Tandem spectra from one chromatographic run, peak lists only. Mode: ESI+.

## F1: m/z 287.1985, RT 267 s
- 268.9538  65.5
- 203.9906  75.9
- 196.9449  62.1
- 185.0136  72.4
- 151.0211  93.1
- 150.9793  69.0
- 121.1024  69.0
- 113.0589  93.1
- 90.9739  72.4
- 81.0736  100.0

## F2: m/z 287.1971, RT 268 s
- 287.1986  100.0
- 268.1046  13.0
- 248.0853  14.0
- 227.1273  16.5
- 222.0013  14.5
- 193.0006  14.0
- 185.9829  13.5
- 120.0809  15.5
- 110.0736  12.5
- 83.0472  13.0

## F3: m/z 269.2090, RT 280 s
- 269.2072  100.0
- 248.0660  12.9
- 207.0697  11.4
- 187.0048  12.2
- 183.1199  10.6
- 183.0357  9.1
- 150.1012  9.1
- 135.1146  8.0
- 123.1156  8.7
- 95.0838  9.1

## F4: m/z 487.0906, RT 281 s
- 487.0942  100.0
- 485.1163  2.1
- 443.2060  2.1
- 437.1878  2.6
- 425.0840  2.4
- 350.0172  2.0
- 227.0260  2.6
- 214.0256  2.5
- 181.0962  1.9
- 124.0406  1.9

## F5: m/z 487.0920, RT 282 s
- 487.0905  100.0
- 485.1234  4.9
- 445.1858  3.4
- 409.1912  2.9
- 396.2627  2.9
- 346.9627  3.6
- 330.1331  2.9
- 299.1125  3.7
- 278.8145  2.9
- 148.0580  5.0

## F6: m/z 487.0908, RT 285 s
- 487.0899  100.0
- 485.1131  7.5
- 425.9347  6.2
- 355.0777  6.0
- 315.7928  8.3
- 288.0224  7.5
- 276.8911  7.5
- 271.9245  6.2
- 270.8234  7.3
- 201.0406  6.5

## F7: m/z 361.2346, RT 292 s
- 361.2351  100.0
- 354.1988  7.0
- 299.0878  11.7
- 281.9665  6.6
- 258.9473  8.0
- 237.9469  8.0
- 229.0479  7.5
- 184.8801  6.6
- 142.0661  6.3
- 133.0879  6.8

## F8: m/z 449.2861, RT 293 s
- 449.2858  100.0
- 429.0868  8.1
- 361.0277  4.4
- 359.0237  13.4
- 227.0190  4.2
- 225.0450  14.1
- 224.0643  5.4
- 223.0656  26.9
- 207.0299  9.5
- 167.0475  4.2

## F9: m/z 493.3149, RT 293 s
- 493.3117  100.0
- 490.0756  6.3
- 432.1341  5.9
- 429.8884  8.0
- 405.8752  7.8
- 335.1992  6.7
- 313.3615  8.5
- 214.0681  5.9
- 171.0638  6.9
- 97.0796  7.2

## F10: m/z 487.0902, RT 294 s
- 487.0872  100.0
- 485.1137  20.1
- 455.0367  8.2
- 448.8066  8.2
- 380.0492  11.2
- 268.9839  11.5
- 207.0161  10.6
- 175.0275  8.8
- 136.0074  8.2
- 82.9455  7.9

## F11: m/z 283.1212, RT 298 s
- 226.0446  18.1
- 225.0413  100.0
- 224.0627  16.0
- 223.0643  25.2
- 221.0782  10.3
- 209.0090  21.6
- 207.0313  27.7
- 180.9785  8.9
- 133.0114  15.6
- 124.9927  10.3

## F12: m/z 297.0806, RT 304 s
- 284.0323  23.9
- 283.0304  74.9
- 282.0557  23.9
- 281.0522  43.2
- 268.0024  17.7
- 267.0004  100.0
- 265.0218  42.8
- 225.0394  44.4
- 209.0123  17.3
- 194.9917  18.9

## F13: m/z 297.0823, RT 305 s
- 283.0285  79.1
- 281.0471  90.9
- 269.0147  38.8
- 266.9996  100.0
- 265.0207  55.5
- 248.9896  32.3
- 227.0349  20.5
- 225.0433  45.2
- 209.0145  31.9
- 191.0002  32.7

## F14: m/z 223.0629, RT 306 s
- 223.0652  100.0
- 210.9949  34.2
- 209.0139  53.7
- 208.0383  36.6
- 207.0293  58.5
- 191.0013  44.7
- 177.9819  24.4
- 169.0315  28.5
- 149.0230  52.8
- 121.0297  36.6

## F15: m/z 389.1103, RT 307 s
- 299.0590  55.1
- 281.0495  22.9
- 267.9552  15.4
- 227.0385  22.9
- 225.0382  99.1
- 224.0659  34.6
- 223.0648  100.0
- 191.0015  30.8
- 181.9818  17.3
- 167.0387  15.9

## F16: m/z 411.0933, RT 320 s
- 411.0911  100.0
- 353.0314  10.4
- 352.1219  14.9
- 348.9295  9.9
- 291.1047  12.2
- 233.9427  9.9
- 230.9285  10.8
- 227.9435  9.5
- 202.8308  10.4
- 121.0999  10.4

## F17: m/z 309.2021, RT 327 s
- 309.2047  100.0
- 287.0306  6.2
- 262.1823  5.7
- 246.9704  7.2
- 222.0131  5.7
- 221.1507  4.7
- 212.0815  8.1
- 196.0659  6.6
- 194.9449  5.1
- 135.1160  4.9

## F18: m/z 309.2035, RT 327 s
- 309.2019  100.0
- 297.0397  4.6
- 265.2463  5.2
- 264.9967  5.4
- 223.0666  4.6
- 223.0391  5.1
- 208.0516  5.7
- 204.8386  6.2
- 179.9909  5.1
- 111.1179  4.4

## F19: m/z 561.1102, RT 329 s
- 561.1109  100.0
- 559.1573  0.7
- 363.1962  0.6
- 301.0526  0.8
- 298.0804  0.7
- 226.0616  0.6
- 225.0663  1.2
- 225.0366  0.9
- 223.0682  0.8
- 207.0328  0.6

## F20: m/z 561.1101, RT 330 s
- 561.1113  100.0
- 546.4022  0.8
- 326.9976  0.6
- 301.0543  1.0
- 300.0659  0.5
- 299.0690  0.6
- 287.0114  0.5
- 245.0382  0.7
- 225.0460  1.9
- 223.0647  1.8

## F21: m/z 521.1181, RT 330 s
- 300.0592  21.2
- 299.0610  73.2
- 283.0282  13.7
- 281.0492  27.5
- 227.0389  13.6
- 226.0417  16.3
- 225.0429  100.0
- 223.0625  68.5
- 209.0133  16.7
- 207.0335  23.8

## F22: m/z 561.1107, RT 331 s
- 561.1121  100.0
- 559.1333  1.9
- 552.9879  1.5
- 509.2197  1.8
- 432.9680  1.4
- 297.9088  1.5
- 259.9865  1.3
- 237.0031  1.4
- 225.0376  2.1
- 157.0140  1.3

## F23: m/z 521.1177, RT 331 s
- 301.0559  18.8
- 300.0673  58.3
- 299.0648  94.5
- 281.0504  35.3
- 227.0372  17.9
- 225.0397  100.0
- 224.0645  39.5
- 223.0638  61.9
- 208.0341  17.0
- 191.0000  17.0

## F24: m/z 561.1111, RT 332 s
- 561.1107  100.0
- 559.1269  2.6
- 516.8354  2.4
- 484.0500  1.8
- 473.0557  2.7
- 301.0680  4.3
- 226.0593  2.0
- 225.0430  2.5
- 109.1010  1.8
- 80.9485  3.2

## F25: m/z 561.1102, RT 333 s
- 561.1090  100.0
- 559.1435  4.1
- 470.0562  2.5
- 395.4855  3.0
- 333.1308  2.6
- 328.9381  2.5
- 275.9652  3.1
- 243.9344  2.5
- 227.0310  2.9
- 226.0716  2.5

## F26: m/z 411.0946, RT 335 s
- 411.0933  100.0
- 409.2303  12.2
- 373.0041  8.9
- 357.9172  9.2
- 306.9283  6.7
- 295.0985  8.3
- 287.9678  6.9
- 232.0411  6.7
- 109.0995  7.2
- 74.9287  7.8

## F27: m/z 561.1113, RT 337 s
- 561.1103  100.0
- 559.1353  2.7
- 518.8953  1.6
- 381.0810  1.9
- 275.8768  2.0
- 269.1093  1.6
- 248.9146  2.3
- 237.0199  1.6
- 226.0677  1.9
- 225.0462  2.0

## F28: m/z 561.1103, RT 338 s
- 561.1101  100.0
- 559.1371  0.7
- 546.4578  0.9
- 301.0633  0.9
- 225.0510  0.5
- 190.0307  0.6

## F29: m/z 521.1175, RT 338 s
- 300.0669  20.5
- 299.0612  83.1
- 227.0302  21.4
- 226.0452  20.9
- 225.0419  91.9
- 224.0639  25.7
- 223.0639  100.0
- 209.0121  19.0
- 207.0324  26.5
- 191.0033  19.7

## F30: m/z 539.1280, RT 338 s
- 355.0683  31.6
- 300.0610  16.5
- 299.0617  65.7
- 281.0486  15.2
- 225.0426  93.6
- 224.0625  26.1
- 223.0634  100.0
- 209.0108  16.2
- 207.0305  28.4
- 191.0015  13.2

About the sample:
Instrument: maXis
This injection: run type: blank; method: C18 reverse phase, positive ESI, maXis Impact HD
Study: HMP cultures full set
